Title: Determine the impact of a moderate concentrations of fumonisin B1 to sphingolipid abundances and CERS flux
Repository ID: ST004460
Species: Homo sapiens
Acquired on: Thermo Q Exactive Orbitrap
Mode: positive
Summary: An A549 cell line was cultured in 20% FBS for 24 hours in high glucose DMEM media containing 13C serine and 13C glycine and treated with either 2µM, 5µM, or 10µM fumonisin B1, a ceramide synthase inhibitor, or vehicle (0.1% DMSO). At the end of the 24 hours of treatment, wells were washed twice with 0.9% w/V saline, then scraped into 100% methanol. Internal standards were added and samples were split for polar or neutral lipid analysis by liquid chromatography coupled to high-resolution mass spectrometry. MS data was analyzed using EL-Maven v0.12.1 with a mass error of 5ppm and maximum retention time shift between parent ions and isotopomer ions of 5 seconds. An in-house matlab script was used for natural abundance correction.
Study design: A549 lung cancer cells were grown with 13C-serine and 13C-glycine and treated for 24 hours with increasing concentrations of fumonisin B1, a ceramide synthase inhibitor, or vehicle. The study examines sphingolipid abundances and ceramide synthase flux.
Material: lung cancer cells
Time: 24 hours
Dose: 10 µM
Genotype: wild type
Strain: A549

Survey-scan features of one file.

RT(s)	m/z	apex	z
895	1054.881	1.7e5	-
896	1004.866	4.6e5	-
896	1468.011	2.4e5	-
896	678.667	1.8e5	1
897	1471.957	1.7e5	-
897	580.539	1.6e5	-
897	880.824	1.7e6	1
897	885.674	1.6e6	1
897	884.777	7.8e5	1
897	1664.460	2.8e5	1
897	901.648	2.6e5	1
897	841.747	1.5e5	2
899	648.657	3.5e5	-
899	579.535	3.4e5	-
899	666.667	2.7e5	1
899	688.649	1.7e5	-
900	1425.982	5.0e5	1
900	1469.946	3.6e5	1
900	578.523	1.9e5	-
900	1491.928	1.7e5	-
900	1447.964	9.0e5	1
901	694.635	2.8e5	1
901	899.748	1.9e5	-
901	1492.930	1.8e5	1
901	699.591	1.7e5	1
902	693.559	3.9e5	1
902	829.727	1.0e6	1
902	688.603	9.6e5	1
902	551.504	7.5e5	-
902	944.709	3.1e5	1
903	827.781	2.7e5	1
903	861.715	2.3e5	-
903	661.590	2.0e5	-
903	822.829	1.5e5	1
904	656.635	1.6e5	-
905	826.778	1.1e6	-
905	799.679	4.2e5	-
905	552.507	3.2e5	-
905	953.836	2.8e5	-
905	860.712	3.7e5	-
905	831.734	1.9e5	1
905	845.701	1.8e5	-
906	1377.973	1.6e5	-
906	523.473	2.5e5	-
906	800.683	2.5e5	-
906	1419.931	2.3e5	1
906	925.747	1.7e5	-
907	1392.993	1.3e6	1
907	1397.948	6.2e5	1
907	948.743	3.6e5	1
907	1375.967	3.4e5	1
907	1436.967	2.1e5	1
908	873.695	5.1e5	1
908	1431.009	5.0e5	-
908	889.669	1.6e5	-
909	1435.963	2.8e5	-
910	1432.012	4.5e5	1
915	1469.023	8.7e5	1
915	1473.979	3.7e5	1
915	984.896	2.6e5	-
915	1097.323	2.3e5	1
915	820.849	2.1e5	-
915	1095.324	1.9e5	1
916	886.727	6.8e5	1
916	1445.945	1.0e6	1
916	575.504	5.7e5	-
916	745.669	5.1e5	-
916	749.621	2.2e5	-
916	856.716	1.8e5	-
916	1006.872	1.6e5	-
916	923.845	1.6e5	1
917	1401.982	1.9e6	1
917	899.792	1.1e6	-
917	594.551	8.7e5	1
917	914.763	4.0e5	1
917	1453.000	2.8e5	-
917	1439.935	2.4e5	1
917	963.821	1.9e5	-
917	1250.350	5.5e5	-
918	1467.927	4.4e5	1
918	576.507	2.0e5	-
918	898.789	1.7e6	-
918	744.666	7.4e5	-
918	608.567	3.1e5	-
918	962.818	2.7e5	-
918	750.625	1.6e5	-
919	1250.850	5.3e5	-
919	1248.851	2.8e5	-
919	892.828	5.1e5	-
920	912.743	2.8e5	-
920	721.578	1.6e5	1
920	699.596	9.4e5	1
921	1249.851	5.3e5	-
923	1251.850	3.3e5	1
923	1458.027	2.2e5	1
924	994.787	3.8e5	1
924	1251.350	3.7e5	1
925	1249.351	4.8e5	-
925	875.790	4.0e5	-
925	924.743	2.6e5	-
